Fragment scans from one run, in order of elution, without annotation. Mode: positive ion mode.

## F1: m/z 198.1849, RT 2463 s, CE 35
Peak m/z;Height
97.063;100
82.978;98
157.021;64
107.055;56
81.025;56
121.096;55
69.012;53
93.048;53
110.984;48
180.050;43
95.058;41
114.077;36
100.121;32
128.131;31
71.960;26
125.076;24
66.955;24
78.975;24
71.019;19
109.111;19
163.146;19
86.070;18
139.185;16
104.993;15
138.010;13
134.950;12
142.164;12
120.057;9

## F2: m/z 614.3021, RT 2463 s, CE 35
Peak m/z;Height
596.378;100
606.197;52
576.432;48
287.137;42
519.486;40
403.933;39
381.433;38
453.968;36
567.856;35
243.045;35
442.210;35
559.413;34
597.444;33
331.346;31
585.123;30
549.266;30
373.015;29
496.129;27
593.205;26
347.194;26
402.958;25
489.982;24
221.155;24
421.467;21
476.895;19
470.007;18
323.141;18
205.210;18

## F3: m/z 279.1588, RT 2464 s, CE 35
Peak m/z;Height
204.876;100
149.041;36
167.003;24
261.236;9

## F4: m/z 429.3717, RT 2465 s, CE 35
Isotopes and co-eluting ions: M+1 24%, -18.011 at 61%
Peak m/z;Height
410.941;100
393.466;96
315.303;65
289.284;50
341.108;50
235.127;42
261.210;41
303.333;40
383.235;37
247.166;31
275.261;30
187.155;24
174.984;23
285.166;20
221.266;20
157.025;20
423.017;19
301.065;19
191.143;19
388.009;19
384.176;18
412.459;18
147.126;17
201.174;17
401.419;17
215.160;17
269.147;16
134.960;16

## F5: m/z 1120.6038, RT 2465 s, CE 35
Peak m/z;Height
890.288;100
990.394;68
1074.659;35
1101.543;29
970.380;27
1036.807;25
1041.089;18

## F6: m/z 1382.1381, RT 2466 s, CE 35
Peak m/z;Height
1300.763;100

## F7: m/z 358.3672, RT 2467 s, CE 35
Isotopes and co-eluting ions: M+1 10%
Peak m/z;Height
340.388;100

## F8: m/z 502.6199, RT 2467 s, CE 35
Peak m/z;Height
485.430;100
484.677;37
352.977;34
494.005;31
304.249;25
372.797;21
456.051;20
444.835;18
324.154;17
446.912;17
458.142;14
461.075;13
480.831;13
478.274;12
275.768;9
361.070;9
476.010;9
423.931;9
428.347;9
390.014;9
472.004;8
443.872;8
429.187;6
455.253;6
291.121;6
466.968;6
341.733;6
308.214;6

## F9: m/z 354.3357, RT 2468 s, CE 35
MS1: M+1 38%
Peak m/z;Height
336.339;100
313.129;15
310.250;11
266.915;8
102.076;5
308.204;5
280.262;5
339.075;5

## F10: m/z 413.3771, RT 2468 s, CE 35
Peak m/z;Height
395.460;100
301.305;23
394.843;9
187.142;7
201.200;5
171.076;4
241.080;4
255.235;4

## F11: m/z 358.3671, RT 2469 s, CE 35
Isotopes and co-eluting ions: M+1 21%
Peak m/z;Height
340.397;100
341.415;9

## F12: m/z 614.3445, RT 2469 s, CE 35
Peak m/z;Height
596.024;100
597.165;60
572.910;28
592.159;22
525.797;20
465.320;18
552.493;16
568.478;16
463.224;14
599.782;14
534.093;12
570.965;11
199.890;11
265.160;10
509.195;10
538.956;10
462.402;10
484.178;8
604.768;8
513.457;8
425.430;7
532.779;7
569.739;6
232.902;5
579.081;4

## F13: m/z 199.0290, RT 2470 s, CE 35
Peak m/z;Height
157.895;100
97.102;19
83.077;19
121.083;14
111.001;12
106.988;11
81.030;11
95.025;10
69.089;9
113.987;8
93.047;8
181.177;8
127.996;6
99.939;6
86.038;6
72.106;5
180.232;4
79.033;4

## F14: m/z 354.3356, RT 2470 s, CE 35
Peak m/z;Height
336.170;100
313.014;30
337.302;27
308.256;25
310.140;11
294.276;8
116.049;8
332.244;6
267.187;5
344.706;5
342.196;5
229.185;4
208.082;4

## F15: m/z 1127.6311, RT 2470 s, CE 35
Peak m/z;Height
979.864;100
724.136;36
1087.468;26

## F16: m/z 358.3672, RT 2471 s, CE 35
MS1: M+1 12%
Peak m/z;Height
340.367;100

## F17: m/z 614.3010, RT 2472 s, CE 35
Peak m/z;Height
596.116;100
597.947;86
372.969;64
521.424;32
265.146;32
577.746;30
423.121;27
556.074;26
554.883;25
572.796;25
355.029;25
568.469;24
528.279;23
415.388;21
569.526;21
479.299;21
571.011;19
578.779;19
403.196;19
413.297;16
217.084;16
221.106;16
252.968;16
331.718;14
537.147;12
437.510;10
358.139;10
589.871;8

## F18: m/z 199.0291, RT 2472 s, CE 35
Peak m/z;Height
157.994;100
82.974;25
97.063;25
80.928;16
121.103;16
68.935;15
106.971;15
111.053;14
93.056;14
94.981;11
181.139;10
128.069;9
100.017;9
79.014;7
114.012;7
86.052;6
70.912;6
125.009;5
163.180;5
72.015;5
110.048;4

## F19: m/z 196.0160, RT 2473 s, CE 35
Peak m/z;Height
138.008;100
154.991;81
139.056;20
178.143;11
151.925;9
177.116;8
124.129;8
151.119;5
168.217;4

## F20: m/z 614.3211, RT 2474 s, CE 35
Peak m/z;Height
596.281;100
597.202;80
572.890;71
553.568;52
253.233;20
479.148;17
221.249;16
409.310;12
481.211;11
570.777;11
521.315;10
598.816;10
590.138;10
567.734;9
440.287;9
314.331;8
550.808;8
527.450;7
591.261;6
578.397;6
227.280;5
517.459;5
288.264;5

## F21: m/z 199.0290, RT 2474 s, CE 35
Peak m/z;Height
157.976;100
82.916;22
96.964;21
121.054;15
80.979;14
111.064;12
107.004;12
68.937;11
95.001;9
92.990;8
100.088;7
163.123;7
181.126;7
114.045;7
128.027;6
85.981;6
67.066;5
125.081;4
109.140;4

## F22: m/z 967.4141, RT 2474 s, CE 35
Peak m/z;Height
950.427;100
861.694;43
862.496;35
751.369;25
948.930;21
858.845;18
883.632;18
952.169;15
621.593;13
948.280;7

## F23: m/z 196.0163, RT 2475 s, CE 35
Peak m/z;Height
138.040;100
154.939;81
139.083;12
151.988;12
178.119;10
177.055;6
150.960;6
184.017;6
124.121;5

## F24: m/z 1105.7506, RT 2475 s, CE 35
Peak m/z;Height
1087.964;100
1044.335;48
952.656;26
1098.441;22
1062.379;16

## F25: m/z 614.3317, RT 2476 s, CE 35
Peak m/z;Height
596.043;100
597.109;42
572.367;28
601.451;27
272.706;14
567.998;13
464.284;13
573.113;11
287.345;9
369.279;9
569.668;9
522.652;8
555.311;8
528.691;8
486.106;6
307.372;6
269.194;6
372.977;6
331.261;6
441.493;5
293.215;5
459.033;4
509.160;4

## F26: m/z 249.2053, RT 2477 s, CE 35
Peak m/z;Height
172.927;100
114.868;29
231.042;18
221.004;10
193.176;9
116.926;8
175.031;7
101.042;5

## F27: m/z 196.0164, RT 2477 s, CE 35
Peak m/z;Height
138.048;100
154.851;72
178.024;11
176.972;9
151.907;7
124.073;4

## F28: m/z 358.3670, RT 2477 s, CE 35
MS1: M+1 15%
Peak m/z;Height
341.356;100
296.341;17
106.118;13
102.074;6

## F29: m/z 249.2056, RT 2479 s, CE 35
Peak m/z;Height
173.009;100
115.082;20
231.121;18
116.993;13
193.146;10
174.958;9
203.106;6
204.935;5

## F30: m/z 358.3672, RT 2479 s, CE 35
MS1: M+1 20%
Peak m/z;Height
296.362;100
106.053;61
315.259;36
312.390;30
313.226;29
102.048;21
286.246;18
323.291;17
255.152;16
318.085;14
317.085;11
165.058;11
322.179;8
153.977;8
324.183;8
106.975;7
209.211;7
280.259;7
299.353;6
271.153;6
225.036;5
335.803;5
119.948;4

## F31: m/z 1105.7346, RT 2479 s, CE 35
Peak m/z;Height
1062.494;100
1027.398;68
905.536;46
1017.967;34
1069.316;27

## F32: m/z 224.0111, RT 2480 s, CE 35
Peak m/z;Height
182.968;100
207.216;20
152.200;11
153.109;10
209.017;9
206.097;9
200.880;8
205.088;8
207.978;7
194.934;5
196.106;5

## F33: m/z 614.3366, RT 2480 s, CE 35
Peak m/z;Height
595.908;100
597.556;33
590.993;31
599.678;30
585.953;25
568.004;23
521.685;23
576.090;19
356.662;19
528.219;14
559.142;14
468.179;12
315.212;11
596.546;11
370.453;10
554.064;10
568.982;10
570.161;8
537.229;7
463.026;7
511.027;7
571.417;6
464.087;6
176.901;6
373.337;5
572.869;4

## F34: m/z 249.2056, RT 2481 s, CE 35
Peak m/z;Height
172.946;100
115.072;27
231.069;20
117.001;8
100.883;8
221.270;6
193.191;5
96.939;5
207.057;4

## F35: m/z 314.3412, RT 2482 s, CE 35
Peak m/z;Height
296.361;100

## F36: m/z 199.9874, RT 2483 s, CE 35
Peak m/z;Height
158.862;100

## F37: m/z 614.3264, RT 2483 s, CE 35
Peak m/z;Height
595.896;100
596.597;68
597.295;49
346.696;47
598.030;41
568.160;40
497.196;40
593.394;35
371.761;31
520.989;22
579.351;19
418.159;18
604.613;14
568.870;13
316.150;12
272.030;12
339.346;12
533.320;11
583.403;11
269.784;10
542.668;10
570.144;10
243.075;10
441.048;9
590.453;9
578.147;9
377.298;8
177.857;7

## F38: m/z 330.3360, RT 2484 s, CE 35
Peak m/z;Height
312.338;100
106.127;5
286.344;5
313.293;5
101.909;5

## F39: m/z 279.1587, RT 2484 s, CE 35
Peak m/z;Height
204.988;100
149.030;36
166.982;22
261.272;21
237.987;10
204.261;5
235.099;4
201.158;4

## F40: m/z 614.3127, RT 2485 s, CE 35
Peak m/z;Height
403.948;100
596.480;97
597.321;56
407.234;39
599.587;25
595.766;24
584.623;23
506.122;22
495.563;20
569.853;18
509.396;16
570.784;15
606.296;13
425.367;13
520.096;10
572.651;10
551.164;9
541.108;8
586.021;8
181.089;8
535.043;8
287.337;7
344.128;7
568.175;7
326.370;7
329.015;6
572.030;6
549.890;6

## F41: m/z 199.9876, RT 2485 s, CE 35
Peak m/z;Height
158.851;100

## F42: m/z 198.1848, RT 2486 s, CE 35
Peak m/z;Height
83.026;100
156.885;99
97.016;85
81.019;57
121.100;56
106.999;52
93.061;51
69.015;51
99.964;49
180.106;47
95.064;46
114.059;37
128.079;33
111.029;27
86.066;27
78.907;25
125.153;22
66.905;18
109.128;17
105.070;17
139.078;15
163.208;15
135.029;13
105.971;13
96.094;9
122.953;8
71.047;8
110.070;8

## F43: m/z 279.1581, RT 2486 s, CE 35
Peak m/z;Height
205.026;100
149.043;38
167.039;29
261.010;21
238.017;11
243.264;6
251.008;5

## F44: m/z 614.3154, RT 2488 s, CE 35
Peak m/z;Height
596.045;100
597.446;47
572.943;45
567.785;27
602.481;18
461.470;17
584.151;14
576.308;13
521.398;12
320.104;10
571.878;10
355.236;10
286.938;10
579.299;9
599.779;9
229.116;9
591.069;9
307.122;8
493.451;7
561.238;7
553.735;7
280.215;6
544.482;6
464.074;5
577.941;5
465.319;5
506.166;5
419.506;5

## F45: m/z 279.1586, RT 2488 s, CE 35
Peak m/z;Height
204.907;100
149.059;30
260.981;17
238.007;11
167.082;11

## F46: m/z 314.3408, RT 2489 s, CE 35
Peak m/z;Height
296.338;100
286.360;58
272.944;5

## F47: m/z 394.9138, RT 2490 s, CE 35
Peak m/z;Height
377.270;100
376.263;54
353.243;41
354.017;33
293.063;26
349.131;25
335.335;22
246.068;16
358.187;15
308.074;15
159.017;14
317.292;14
201.258;14
296.214;14
338.944;14
322.742;13
384.822;13
310.952;11
199.179;10
368.095;10
371.296;10
383.138;9
352.120;8
221.162;8
280.293;8
283.010;8
319.193;7
298.278;7

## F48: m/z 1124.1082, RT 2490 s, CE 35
Peak m/z;Height
514.033;100
792.366;42
890.805;39
892.336;39
778.349;36
878.336;30
568.234;28
991.135;25
666.226;25
879.320;24
768.449;23
1018.501;12

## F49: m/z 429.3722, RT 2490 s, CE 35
Peak m/z;Height
393.427;100
410.801;94
289.329;77
340.699;68
235.195;57
249.202;33
271.326;32
275.286;31
247.189;30
233.204;29
175.133;27
177.176;27
325.977;26
257.139;26
185.191;25
161.073;21
239.055;21
333.379;20
387.404;20
221.267;19
386.282;19
317.371;19
135.115;19
263.323;18
217.207;17
185.821;17
303.217;16
189.233;16

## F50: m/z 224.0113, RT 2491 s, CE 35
Peak m/z;Height
182.968;100
207.110;16
206.083;12
200.936;11
152.159;10
153.163;9
208.134;5
205.015;5
181.027;4

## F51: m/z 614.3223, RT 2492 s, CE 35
Peak m/z;Height
596.015;100
567.788;21
593.364;20
578.757;19
554.930;19
265.132;15
604.692;15
573.152;14
596.874;13
243.269;11
580.580;10
534.009;9
540.089;7
355.221;7
521.767;7
343.206;6
516.971;6
286.850;6
288.916;5
392.094;4

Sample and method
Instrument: LTQ-FT (Thermo Fisher Scientific)
Sample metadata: blank or medium control
Data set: LC-MS analysis of parsley
Accession: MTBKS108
